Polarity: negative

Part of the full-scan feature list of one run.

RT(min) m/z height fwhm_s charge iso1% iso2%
2.28 1588.167 3.8e1 3 - - -
2.28 176.003 3.8e1 5 - - -
2.28 163.063 3.8e1 5 - - -
2.28 137.013 3.4e1 2 - - -
2.28 376.338 3.3e1 3 - - -
2.28 1494.153 2.9e1 2 - - -
2.28 908.140 2.4e1 3 - - -
2.29 145.051 4.8e1 4 - - -
2.29 762.114 3.7e1 3 - - -
2.29 191.999 3.2e1 4 - - -
2.29 178.984 2.9e1 6 - - -
2.29 870.982 2.5e1 4 - - -
2.30 620.883 2.7e1 4 - - -
2.30 1270.069 1.9e1 6 - - -
2.31 898.980 5.8e1 6 - - -
2.31 101.026 2.4e1 5 - - -
2.31 1597.029 2.1e1 2 - - -
2.31 840.012 1.9e1 4 - - -
2.31 392.035 1.5e1 4 - - -
2.32 635.943 5.2e1 3 - - -
2.32 376.729 2.7e1 3 - - -
2.33 374.346 2.9e1 3 - - -
2.33 358.033 2.2e1 6 - - -
2.33 226.880 2.1e1 4 - - -
2.33 501.929 8.1e0 3 - - -
2.34 466.970 2.7e1 5 - - -
2.34 344.996 2.0e1 3 - - -
2.35 152.898 3.4e1 4 - - -
2.35 442.006 2.2e1 4 - - -
2.36 388.042 4.7e1 8 - - -
2.38 345.001 1.0e1 5 - - -
2.40 481.060 3.0e1 3 - - -
2.42 415.004 2.8e1 2 - - -
2.42 186.936 2.0e1 4 - - -
2.42 322.983 1.2e1 2 - - -
2.42 486.982 9.1e0 6 - - -
2.42 399.022 5.1e0 5 - - -
2.43 180.039 4.6e1 4 - - -
2.43 604.067 1.5e1 5 - - -
2.43 619.052 1.5e1 3 - - -
2.43 635.039 1.0e1 5 - - -
2.44 388.037 4.8e1 4 - - -
2.44 442.019 3.7e1 4 - - -
2.44 176.901 7.2e0 4 - - -
2.44 737.074 6.1e0 5 - - -
2.44 357.088 6.0e1 3 - - -
2.44 767.031 2.0e1 3 - - -
2.44 495.941 8.1e0 3 - - -
2.46 388.031 4.4e1 8 - - -
2.46 376.040 1.4e1 4 - - -
2.46 113.024 1.4e1 2 - - -
2.47 401.989 4.0e1 4 - - -
2.47 356.989 3.4e1 3 - - -
2.49 134.866 4.1e0 6 - - -
2.49 118.994 7.1e0 7 - - -
2.50 162.897 1.0e1 2 - - -
2.50 275.034 4.1e0 3 - - -
2.51 102.951 1.8e1 8 - - -
2.51 536.097 8.1e0 3 - - -
2.53 137.010 5.9e1 37 - - -
2.53 452.046 3.5e1 4 - - -
2.53 206.978 1.2e1 5 - - -
2.54 115.923 4.1e0 5 - - -
2.56 116.931 1.5e1 8 - - -
2.56 103.054 1.4e1 2 - - -
2.57 338.091 3.8e1 3 - - -
2.57 341.084 2.7e1 4 - - -
2.57 103.921 1.1e1 14 - - -
2.57 404.049 9.1e0 4 - - -
2.57 112.989 5.1e0 5 - - -
2.58 481.032 3.2e1 3 - - -
2.58 145.937 7.1e0 8 - - -
2.59 480.046 5.1e1 2 - - -
2.60 620.035 5.1e0 5 - - -
2.60 156.068 1.6e1 5 - - -
2.60 115.917 7.1e0 4 - - -
2.61 389.023 1.5e1 4 - - -
2.62 164.896 5.1e0 5 - - -
2.63 102.951 1.8e1 4 - - -
2.63 402.046 7.1e0 3 - - -
2.64 114.058 1.5e1 5 - - -
2.64 162.987 1.1e1 6 - - -
2.64 305.976 4.1e0 4 - - -
2.66 404.056 1.0e1 5 - - -
2.66 153.017 6.1e1 3 - - -
2.66 167.037 2.4e1 3 - - -
2.66 341.101 2.0e1 4 - - -
2.66 383.089 1.9e1 5 - - -
2.66 682.064 1.7e1 3 - - -
2.66 109.029 1.4e1 4 - - -
2.67 589.035 4.9e1 3 - - -
2.67 368.989 4.8e1 3 - - -
2.67 439.932 2.6e1 4 - - -
2.67 116.928 2.5e1 8 - - -
2.67 108.022 1.6e1 2 - - -
2.67 102.948 1.1e1 4 - - -
2.67 146.943 6.1e0 5 - - -
2.68 388.039 3.0e1 9 - - -
2.68 115.043 6.1e0 3 - - -
2.69 133.053 2.0e1 2 - - -
2.70 322.093 6.1e1 4 - - -
2.71 468.046 6.0e1 3 - - -
2.71 173.872 7.1e0 6 - - -
2.71 406.035 1.6e1 3 - - -
2.71 178.980 1.1e1 7 - - -
2.72 373.048 3.0e1 5 - - -
2.72 118.996 6.1e0 3 - - -
2.73 727.186 5.3e1 5 - - -
2.77 279.957 3.1e1 4 - - -
2.77 374.047 2.3e1 4 - - -
2.77 195.970 7.1e0 4 - - -
2.77 160.893 4.1e0 5 - - -
2.77 161.907 3.0e0 3 - - -
2.78 388.032 3.4e1 7 - - -
2.79 514.203 1.1e1 5 - - -
2.80 102.949 2.3e1 4 - - -
2.81 432.013 3.1e0 4 - - -
2.82 161.079 3.4e1 3 - - -
2.82 103.922 1.1e1 7 - - -
2.84 383.948 3.2e1 3 - - -
2.84 409.957 2.8e1 3 - - -
2.84 358.024 9.1e0 5 - - -
2.86 566.048 8.1e0 3 - - -
2.87 311.082 1.7e1 4 - - -
2.88 197.047 4.6e1 3 - - -
2.88 579.004 3.6e1 4 - - -
2.88 452.025 2.4e1 3 - - -
2.88 315.080 2.0e1 4 - - -
2.88 102.950 1.8e1 3 - - -
2.88 183.008 1.3e1 4 - - -
2.88 145.933 6.1e0 4 - - -
2.89 446.076 2.1e1 3 - - -
2.91 493.059 3.5e1 3 - - -
2.91 118.992 6.1e0 5 - - -
2.92 116.930 2.1e1 25 - - -
2.92 178.984 1.1e1 4 - - -
2.93 183.016 1.7e1 7 - - -
2.94 432.095 5.9e1 4 - - -
2.94 464.058 6.1e0 3 - - -
2.96 620.028 8.1e0 4 - - -
2.96 162.898 8.1e0 9 - - -
2.97 456.026 3.0e1 4 - - -
2.97 1013.240 2.4e1 3 - - -
2.97 359.013 2.3e1 4 - - -
2.97 480.980 2.0e1 5 - - -
2.97 568.934 9.1e0 3 - - -
2.98 259.010 5.2e1 3 - - -
2.98 428.025 3.0e1 3 - - -
2.98 389.831 1.5e1 4 - - -
2.98 447.979 7.1e0 5 - - -
2.99 422.058 3.1e1 3 - - -
2.99 152.897 2.4e1 4 - - -
2.99 227.022 1.4e1 3 - - -
2.99 186.866 1.1e1 3 - - -
2.99 392.065 9.1e0 4 - - -
2.99 549.056 5.0e1 3 - - -
3.00 418.021 4.1e1 4 - - -
3.03 160.896 8.2e0 4 - - -
3.04 429.136 4.5e1 2 - - -
3.04 134.988 1.3e1 4 - - -
3.04 118.995 1.1e1 7 - - -
3.05 146.943 1.3e1 4 - - -
3.06 484.982 1.0e1 3 - - -
3.07 102.948 2.8e1 6 - - -
3.07 173.869 6.1e0 5 - - -
3.08 206.975 1.7e1 4 - - -
3.09 190.930 1.0e1 3 - - -
3.09 112.982 7.1e0 6 - - -
3.11 306.085 1.0e1 3 - - -
3.13 539.988 9.1e0 3 - - -
3.13 669.003 7.1e0 2 - - -
3.14 843.083 4.9e1 2 - - -
3.14 195.030 1.2e1 4 - - -
3.15 490.962 5.3e1 3 1 33 -
3.15 879.060 4.9e1 4 - - -
3.15 344.909 1.5e1 4 - - -
3.15 168.886 8.1e0 3 - - -
3.16 440.031 2.0e1 5 - - -
3.19 398.030 3.8e1 2 - - -
3.20 494.079 2.3e1 3 - - -
3.21 137.010 5.3e1 18 - - -
3.21 103.923 1.2e1 7 - - -
3.21 146.938 9.1e0 3 - - -
3.21 229.021 8.1e0 11 - - -
3.21 190.924 5.1e0 4 - - -
3.21 286.066 2.3e1 3 - - -
3.21 385.110 2.0e1 3 - - -
3.21 142.948 6.1e0 4 - - -
3.22 117.057 2.8e1 2 - - -
3.22 164.903 5.1e0 6 - - -
3.22 161.891 5.1e0 4 - - -
3.23 303.008 1.3e1 3 - - -
3.24 135.046 2.2e1 3 - - -
3.25 145.935 7.1e0 12 - - -
3.26 112.983 1.1e1 4 - - -
3.26 134.990 9.1e0 6 - - -
3.27 285.024 3.6e1 3 - - -
3.28 475.142 5.9e1 3 - - -
3.29 183.018 1.7e1 15 - - -
3.29 145.929 8.1e0 6 - - -
